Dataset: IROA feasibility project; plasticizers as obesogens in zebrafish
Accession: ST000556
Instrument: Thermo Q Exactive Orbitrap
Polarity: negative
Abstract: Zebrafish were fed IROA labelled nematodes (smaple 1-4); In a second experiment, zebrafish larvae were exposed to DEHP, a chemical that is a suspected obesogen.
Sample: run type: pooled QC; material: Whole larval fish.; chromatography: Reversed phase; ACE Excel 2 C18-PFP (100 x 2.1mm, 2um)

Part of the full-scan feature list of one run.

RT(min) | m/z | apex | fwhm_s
7.63 | 155.046 | 5.5e4 | 5
7.63 | 97.004 | 4.7e4 | 4
7.63 | 342.076 | 4.7e4 | 1
7.63 | 121.041 | 4.3e4 | 13
7.63 | 166.062 | 4.3e4 | 2
7.63 | 152.978 | 3.6e4 | 84
7.63 | 119.947 | 3.2e4 | 2
7.63 | 120.057 | 3.2e4 | 38
7.63 | 170.057 | 2.7e4 | 4
7.63 | 193.073 | 2.6e4 | 2
7.63 | 412.064 | 2.6e4 | 1
7.63 | 150.067 | 2.0e4 | 6
7.63 | 123.056 | 2.0e4 | 11
7.63 | 151.051 | 1.9e4 | 2
7.63 | 132.057 | 1.9e4 | 21
7.63 | 183.040 | 1.8e4 | 1
7.63 | 154.974 | 1.7e4 | 10
7.63 | 131.071 | 1.5e4 | 4
7.63 | 167.046 | 1.4e4 | 3
7.63 | 107.044 | 1.4e4 | 20
7.63 | 167.058 | 1.3e4 | 2
7.63 | 154.026 | 1.3e4 | 1
7.63 | 225.062 | 1.2e4 | 2
7.63 | 162.067 | 1.2e4 | 3
7.63 | 144.992 | 1.0e4 | 4
7.63 | 168.078 | 1.0e4 | 1
7.63 | 127.051 | 7.0e4 | 67
7.63 | 299.097 | 3.4e4 | 1
7.63 | 318.079 | 3.0e4 | 3
7.63 | 210.973 | 2.8e4 | 3
7.63 | 130.041 | 2.6e4 | 21
7.63 | 128.035 | 2.4e4 | 7
7.63 | 503.176 | 1.9e4 | 2
7.63 | 157.062 | 1.9e4 | 1
7.63 | 157.051 | 1.4e4 | 3
7.63 | 161.082 | 1.4e4 | 1
7.63 | 162.031 | 1.3e4 | 2
7.63 | 160.052 | 1.3e4 | 5
7.63 | 209.068 | 1.3e4 | 2
7.63 | 129.056 | 1.2e4 | 1
